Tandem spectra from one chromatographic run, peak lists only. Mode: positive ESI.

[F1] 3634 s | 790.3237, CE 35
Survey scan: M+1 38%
#MZ	Relative
774.3506	77
773.3068	168
760.3611	294
759.2413	1000
741.3643	112
717.3608	160
716.3929	577
715.6634	91
684.4106	70
663.2622	177
662.2825	977
661.4982	298
645.4106	77
644.3361	364
643.3582	109
631.3983	123
630.3741	570
629.5662	186
627.4034	49
626.3238	206
625.4899	50
613.2621	110
612.2442	443
611.2060	120
595.2755	49
594.2855	92
580.3055	90
579.4438	44
434.2916	177
433.2715	119
432.2536	52
283.0015	53
266.0084	42
265.0656	57

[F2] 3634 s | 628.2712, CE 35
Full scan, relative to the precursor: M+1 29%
#MZ	Relative
554.3540	97
553.3391	124
500.2674	74
499.1611	170
482.3058	611
481.3032	1000

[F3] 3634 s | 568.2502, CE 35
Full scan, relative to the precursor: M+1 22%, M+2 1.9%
#MZ	Relative
550.2690	1000
549.4509	118
532.4026	48
493.3522	46
492.3260	47
475.2324	80
439.3324	175
438.3641	97
421.1789	279
403.3668	51
388.3898	129

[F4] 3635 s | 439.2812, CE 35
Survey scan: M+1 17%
#MZ	Relative
422.3180	166
421.3839	1000
404.3268	49
275.3015	267

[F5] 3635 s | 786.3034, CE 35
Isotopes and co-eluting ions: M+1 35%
#MZ	Relative
769.4358	87
768.3479	250
658.4225	251
657.2839	1000
640.3652	49
639.3058	99
582.2794	85
528.4459	110
527.3522	557
513.2545	83
274.1753	64

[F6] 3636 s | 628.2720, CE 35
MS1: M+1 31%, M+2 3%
#MZ	Relative
554.4123	63
553.3278	123
500.2904	45
499.2391	170
482.3165	423
481.3218	1000

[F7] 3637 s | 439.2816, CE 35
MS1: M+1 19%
#MZ	Relative
422.2456	182
421.3823	1000
275.2138	305

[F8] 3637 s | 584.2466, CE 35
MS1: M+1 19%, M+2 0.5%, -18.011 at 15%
#MZ	Relative
566.4160	1000
565.4630	232
540.2974	116
509.2880	206
491.3337	68
455.2524	196
454.3438	80
437.3900	521

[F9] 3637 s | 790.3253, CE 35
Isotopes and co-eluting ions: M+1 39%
#MZ	Relative
774.3796	63
773.2916	153
760.4459	345
759.3261	868
741.3572	125
717.4573	128
716.4109	572
715.5957	72
684.3813	86
663.4182	153
662.3409	1000
661.4747	233
645.3965	66
644.4489	298
643.7776	207
631.3843	172
630.3157	539
629.3392	147
627.3541	52
626.3453	206
613.2988	102
612.2673	350
611.3016	117
595.3297	42
594.3328	100
580.3146	98
435.3745	45
434.2592	204
433.2813	108
283.0908	43
265.1979	48

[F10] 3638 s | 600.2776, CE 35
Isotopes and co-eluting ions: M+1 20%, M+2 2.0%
#MZ	Relative
582.3126	688
581.7084	130
568.1886	1000
550.2805	168
525.3753	222
493.4137	69
471.3281	805
453.2625	686
452.2058	116
440.2349	44
439.1838	704
421.0865	245
368.2812	49
327.0873	45
318.2918	42
313.2551	114
311.1712	70
295.1447	55
291.1631	112
290.1794	80
271.2031	81

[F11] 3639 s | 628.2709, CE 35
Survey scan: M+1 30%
#MZ	Relative
554.3736	143
553.3492	123
500.2318	129
499.2131	174
482.3081	1000
481.3178	991

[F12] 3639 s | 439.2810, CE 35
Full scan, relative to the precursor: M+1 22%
#MZ	Relative
422.3139	196
421.3492	1000
404.2491	48
275.2996	348

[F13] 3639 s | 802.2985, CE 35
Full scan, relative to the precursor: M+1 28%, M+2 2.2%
#MZ	Relative
784.3480	130
727.2766	112
673.2978	1000
672.5302	238
655.3676	218
598.2820	203
597.5158	47
580.2321	52
493.3591	64

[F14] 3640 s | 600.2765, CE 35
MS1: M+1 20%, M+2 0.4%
#MZ	Relative
590.7991	46
582.3945	777
581.7080	67
568.2265	908
550.3632	165
525.3423	301
493.3746	97
471.2969	1000
453.3936	568
452.3995	187
439.3279	752
421.3065	305
420.3480	69
318.3623	43
313.1801	53
291.2625	70
271.0441	70

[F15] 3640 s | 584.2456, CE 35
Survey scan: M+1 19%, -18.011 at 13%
#MZ	Relative
566.3315	679
565.6283	179
540.3870	46
509.2606	197
495.3694	77
455.2600	257
454.5549	73
437.2453	1000

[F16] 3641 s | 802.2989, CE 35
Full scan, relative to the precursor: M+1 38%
#MZ	Relative
784.3564	101
727.3556	107
673.3147	1000
672.5469	151
655.3453	184
598.2533	228
580.2624	50
493.3766	70

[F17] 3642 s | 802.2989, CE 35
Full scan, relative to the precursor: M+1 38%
#MZ	Relative
784.3118	85
727.3115	103
674.3036	233
673.2694	1000
656.2977	41
655.3753	154
599.3444	41
598.2962	192
493.3488	59

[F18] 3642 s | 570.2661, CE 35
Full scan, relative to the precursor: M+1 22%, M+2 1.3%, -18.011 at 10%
#MZ	Relative
552.3708	1000
551.4741	320
495.3871	61
477.3533	68
441.2408	175
440.4019	44
423.1871	676
372.3560	44
274.1432	42
243.2388	56

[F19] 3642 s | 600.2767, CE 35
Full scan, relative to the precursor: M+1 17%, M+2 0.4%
#MZ	Relative
582.4870	551
581.8380	196
568.2104	1000
567.3362	129
550.3151	241
525.2546	352
507.3478	41
493.3648	112
471.2916	836
453.2949	679
452.3795	379
451.4152	87
439.2564	816
421.2609	218
368.1726	46
327.2652	45
318.1625	45
312.9864	69
311.1976	55
293.0921	56
291.2980	136
271.1631	54

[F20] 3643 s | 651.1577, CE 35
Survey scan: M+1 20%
#MZ	Relative
565.2236	60
519.1099	602
433.1943	61
271.1109	1000

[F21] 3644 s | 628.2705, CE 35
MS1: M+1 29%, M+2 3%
#MZ	Relative
553.3918	133
499.2496	143
481.2798	1000

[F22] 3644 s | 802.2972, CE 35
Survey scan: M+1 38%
#MZ	Relative
784.3463	84
727.3379	114
673.3130	1000
672.5667	164
655.3558	176
598.4290	188
597.8206	82
581.3329	44
580.3069	47
493.3370	73

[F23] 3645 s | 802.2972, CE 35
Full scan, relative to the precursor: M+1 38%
#MZ	Relative
784.3118	73
727.2550	92
674.2775	185
673.2682	1000
656.3417	43
655.3708	155
598.2661	183
493.3412	60

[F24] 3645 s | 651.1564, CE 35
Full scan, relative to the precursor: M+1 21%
#MZ	Relative
565.2227	50
519.1193	648
475.1627	46
433.1971	47
271.0441	1000

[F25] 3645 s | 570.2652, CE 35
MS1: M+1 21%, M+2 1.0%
#MZ	Relative
552.2546	1000
551.3918	244
534.3131	47
477.1776	91
441.2594	162
423.2963	616
274.1521	48
243.1951	51

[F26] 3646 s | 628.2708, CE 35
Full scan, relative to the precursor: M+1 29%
#MZ	Relative
553.4051	134
499.2425	129
481.2925	1000

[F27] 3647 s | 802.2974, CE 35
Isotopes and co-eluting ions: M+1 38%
#MZ	Relative
784.3269	78
727.1994	99
674.3416	212
673.2790	1000
656.4285	41
655.3340	146
598.2723	194
493.3555	66

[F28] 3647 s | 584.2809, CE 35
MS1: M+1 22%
#MZ	Relative
566.3536	171
565.6383	48
509.3778	52
495.3414	88
455.1733	382
437.2877	1000
423.3704	46

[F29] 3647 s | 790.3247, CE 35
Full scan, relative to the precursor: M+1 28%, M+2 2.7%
#MZ	Relative
772.3525	172
771.5248	42
758.2693	937
740.4118	131
715.4725	502
683.3921	106
661.2791	1000
643.2364	458
629.3063	708
625.4078	294
611.1664	449
593.3430	113
579.2268	147
463.1228	46
433.2617	193
313.3068	44
283.0838	85

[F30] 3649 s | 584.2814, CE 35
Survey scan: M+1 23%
#MZ	Relative
566.3309	241
509.2446	62
495.3402	85
455.2198	444
454.5328	55
437.3796	1000
436.7649	106
423.3861	60

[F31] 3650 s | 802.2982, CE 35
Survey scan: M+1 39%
#MZ	Relative
786.3445	455
785.3214	91
729.4163	58
728.2556	81
675.3629	576
674.2697	1000
673.2437	203
657.4185	263
656.3334	148
600.2275	79
599.2569	153
598.4269	81
582.4233	42
494.2936	64
493.3026	41

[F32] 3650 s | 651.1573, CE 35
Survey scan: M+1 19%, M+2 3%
#MZ	Relative
565.2459	51
519.2316	679
433.1443	68
271.0777	1000

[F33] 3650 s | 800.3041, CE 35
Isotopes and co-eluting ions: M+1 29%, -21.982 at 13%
#MZ	Relative
782.4382	71
725.3657	129
671.3463	1000
653.4872	152
596.1628	238
579.3273	43

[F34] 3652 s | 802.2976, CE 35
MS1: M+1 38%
#MZ	Relative
786.3632	463
785.3192	119
729.4372	50
728.5178	100
675.3556	439
674.3305	1000
673.4293	298
657.3283	217
656.3638	180
655.3716	46
600.3676	56
599.2897	212
598.3963	77
582.2526	50
581.2853	55
494.3535	56

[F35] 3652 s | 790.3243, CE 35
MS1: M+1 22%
#MZ	Relative
772.4189	153
758.4063	910
757.7233	185
740.3819	134
715.4172	537
683.4623	118
661.3724	1000
660.4966	125
643.3580	410
629.2519	673
625.3907	223
611.3386	411
593.3892	131
579.2296	193
515.3873	60
433.4229	293
432.7978	56
431.2873	62
283.1303	89
265.0805	67
237.1224	49

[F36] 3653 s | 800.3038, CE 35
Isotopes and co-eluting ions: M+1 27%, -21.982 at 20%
#MZ	Relative
782.3409	90
725.3322	119
671.2441	1000
653.3171	191
596.2225	256
578.2658	45

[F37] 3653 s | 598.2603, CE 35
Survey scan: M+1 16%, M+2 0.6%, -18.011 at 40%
#MZ	Relative
580.1237	223
566.2468	582
523.4635	133
469.3046	90
451.2568	1000
437.2762	53
406.3348	41

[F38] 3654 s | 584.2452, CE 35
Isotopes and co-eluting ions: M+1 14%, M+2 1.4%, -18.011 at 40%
#MZ	Relative
566.3024	455
565.5372	90
509.3013	94
495.3650	71
455.1698	524
437.2689	1000
423.3030	59
381.3079	53
293.1834	53
274.0801	92

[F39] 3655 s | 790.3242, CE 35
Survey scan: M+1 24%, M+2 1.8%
#MZ	Relative
772.3238	156
758.3972	917
757.5720	156
740.3635	172
715.3117	632
683.3178	68
661.3900	1000
660.7408	248
643.4186	275
642.7624	72
629.3593	599
628.7256	71
625.3007	331
611.2497	486
593.3693	156
579.3160	260
449.3510	74
433.2011	208
431.3326	69
313.3089	53
283.0488	40
265.1235	57

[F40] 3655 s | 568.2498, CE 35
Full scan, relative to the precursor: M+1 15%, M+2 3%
#MZ	Relative
550.3077	1000
549.2431	396
532.3073	48
493.4117	75
492.1562	79
475.2404	53
439.2034	160
438.2571	102
421.3142	236
420.4208	62
406.2716	43
403.2397	124
388.3116	154
318.2511	59

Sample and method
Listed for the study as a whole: Petroselinum crispum, blank sample
Mass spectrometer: LTQ-FT (Thermo Fisher Scientific)
Run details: cultivar: Paramount; tissue: root; treatment: cultivation shelf grown, 34S labeled; organism: Petroselinum crispum
Data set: LC-MS analysis of parsley
